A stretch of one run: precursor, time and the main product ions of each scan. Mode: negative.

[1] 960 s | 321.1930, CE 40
mz,intensity
69.945,5
74.991,5
76.970,46
94.981,9
150.989,7
152.969,5
287.151,7
303.182,39
321.193,100

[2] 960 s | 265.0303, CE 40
mz,intensity
57.040,7
96.960,17
131.014,12
133.009,100
210.202,8
221.025,25
265.030,18

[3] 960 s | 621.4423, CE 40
mz,intensity
307.129,100
307.747,75
366.163,83
405.313,77
516.675,77

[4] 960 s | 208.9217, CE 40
mz,intensity
59.014,13
177.903,8
178.911,100
208.922,19

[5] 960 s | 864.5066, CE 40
mz,intensity
115.921,100
130.945,54
302.299,42
812.236,10

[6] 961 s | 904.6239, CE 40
mz,intensity
96.961,100
111.104,45
263.301,45
310.242,51
332.186,48
539.034,52
547.478,50
904.613,69

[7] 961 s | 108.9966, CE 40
mz,intensity
56.057,3
60.975,6
76.970,100
90.986,7
94.981,26
108.996,30

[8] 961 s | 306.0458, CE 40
mz,intensity
131.015,43
141.921,31
174.024,98
175.021,100
198.160,30
235.781,29
244.031,35
288.036,94
302.273,45
306.045,52

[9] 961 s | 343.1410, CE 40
mz,intensity
69.087,11
99.926,22
115.921,13
174.953,14
177.903,31
187.122,11
187.839,13
194.906,13
302.274,17
302.307,20
320.815,12
343.141,100

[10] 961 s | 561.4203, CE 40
mz,intensity
217.037,11
302.284,53
302.322,23
316.251,13
373.678,11
561.420,100

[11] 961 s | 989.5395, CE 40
mz,intensity
75.055,8
107.071,8
130.912,8
351.001,12
501.092,100
625.423,10
727.298,26
745.311,37

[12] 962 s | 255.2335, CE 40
mz,intensity
116.929,1
255.234,100

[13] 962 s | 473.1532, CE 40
mz,intensity
95.943,7
172.948,6
192.183,5
220.758,6
228.929,24
255.839,7
270.924,10
302.303,18
320.962,5
330.260,6
344.185,5
423.114,17
441.121,8
455.144,8
459.140,8
473.153,100

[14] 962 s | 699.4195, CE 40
mz,intensity
363.151,48
395.175,54
423.115,55
455.140,88
639.401,100

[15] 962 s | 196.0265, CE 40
mz,intensity
56.026,28
72.980,30
82.086,29
84.867,27
132.013,100
133.010,99
176.019,82
178.016,39

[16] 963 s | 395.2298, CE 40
mz,intensity
59.014,100
93.933,4
335.207,7
363.149,4
395.227,9

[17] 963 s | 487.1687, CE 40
mz,intensity
101.138,8
107.975,6
135.864,5
149.131,7
228.931,10
242.946,13
284.938,13
302.277,23
423.113,11
442.385,7
455.139,12
473.144,7
487.169,100

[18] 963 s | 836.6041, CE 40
mz,intensity
78.960,79
130.162,30
152.995,36
255.234,100
283.267,81
302.271,57
302.313,78
795.238,37
819.420,32

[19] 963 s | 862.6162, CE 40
mz,intensity
73.066,47
78.959,56
96.961,70
227.865,47
281.250,82
302.273,82
302.312,100
857.912,53

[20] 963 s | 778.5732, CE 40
mz,intensity
78.959,39
255.233,100
272.321,20
288.896,40
331.265,60
778.562,27

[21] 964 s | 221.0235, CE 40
mz,intensity
89.002,9
177.017,2
221.024,100

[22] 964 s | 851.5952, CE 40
mz,intensity
71.957,10
117.952,13
168.975,12
231.012,12
302.309,34
363.145,15
374.153,11
381.846,12
383.785,12
437.165,17
591.339,30
607.372,100
614.443,15
851.587,44

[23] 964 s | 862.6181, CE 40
mz,intensity
78.960,85
249.207,31
263.127,34
281.248,100
283.266,46
308.851,31
709.790,32
862.611,40

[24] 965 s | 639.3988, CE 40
mz,intensity
208.976,2
224.972,3
302.297,2
363.149,29
379.145,5
381.162,2
395.175,100
607.371,3
623.358,2
639.398,32

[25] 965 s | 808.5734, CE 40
mz,intensity
61.946,13
78.959,43
101.129,14
125.002,17
255.234,100
302.285,39
311.786,11
419.256,32
615.158,11
673.472,19

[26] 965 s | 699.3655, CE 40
mz,intensity
50.963,7
72.041,8
302.275,15
302.315,15
362.000,9
363.147,10
390.131,9
395.175,27
423.116,12
455.142,22
455.204,10
473.156,9
639.393,23
699.366,100

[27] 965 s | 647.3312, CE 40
mz,intensity
78.959,67
96.970,23
152.997,53
255.233,100
301.239,21
302.304,44
371.653,19
391.226,51
631.332,29
647.340,77

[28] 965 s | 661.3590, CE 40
mz,intensity
90.054,26
125.841,27
172.942,28
265.923,32
277.256,26
277.290,24
302.266,45
302.302,100

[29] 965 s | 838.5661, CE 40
mz,intensity
78.959,79
281.248,100
283.264,56
301.217,78
572.640,60
725.889,72

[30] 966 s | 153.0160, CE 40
mz,intensity
78.960,3
89.003,2
95.863,2
113.857,2
133.010,100
134.009,6
153.017,14

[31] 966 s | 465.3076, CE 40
mz,intensity
59.014,100
96.960,63
113.068,14
179.018,17
184.896,16
257.715,18
465.305,57

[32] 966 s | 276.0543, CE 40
mz,intensity
130.018,100
131.015,84
144.034,38
145.030,41
243.946,34
260.090,27
276.055,58

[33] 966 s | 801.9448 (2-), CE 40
mz,intensity
120.705,40
142.469,45
146.417,43
152.997,49
211.166,37
302.277,100
302.603,40
317.741,42
411.724,42
421.917,41
811.665,47
1245.741,41
1412.930,45

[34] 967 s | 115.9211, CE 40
mz,intensity
99.926,39
100.926,1
115.921,100

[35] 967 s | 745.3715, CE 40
mz,intensity
78.959,26
80.961,20
152.995,19
222.835,17
255.232,22
281.249,35
302.302,69
348.013,18
501.093,65
685.353,100

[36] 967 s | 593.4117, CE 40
mz,intensity
102.991,29
176.843,30
203.114,27
302.292,100
545.274,32

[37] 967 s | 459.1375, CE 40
mz,intensity
59.888,18
78.959,27
238.823,25
302.294,50
339.306,22
378.835,21
441.127,23
459.137,100

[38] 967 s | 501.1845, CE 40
mz,intensity
52.933,33
62.897,34
104.958,42
275.804,33
302.269,71
302.311,100
501.179,82

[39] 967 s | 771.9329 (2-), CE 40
mz,intensity
148.183,6
152.996,9
168.043,7
204.811,7
255.234,28
281.249,100
283.264,45
309.280,10
327.228,7
336.705,6
619.504,7
771.929,8
835.286,10

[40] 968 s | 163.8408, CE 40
mz,intensity
119.925,10
129.895,6
144.033,26
163.841,100

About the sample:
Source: Mus musculus
Mass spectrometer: Thermo Q Exactive HF hybrid Orbitrap
Sample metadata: genotype: FMR1 knockout; material: anterior cingulate cortex; chromatography: Reversed phase; Thermo Hypersil GOLD aQ (100 x 2.1mm,1.9um); sample source: Anterior Cingulate Cortex; treatment: KO
Title: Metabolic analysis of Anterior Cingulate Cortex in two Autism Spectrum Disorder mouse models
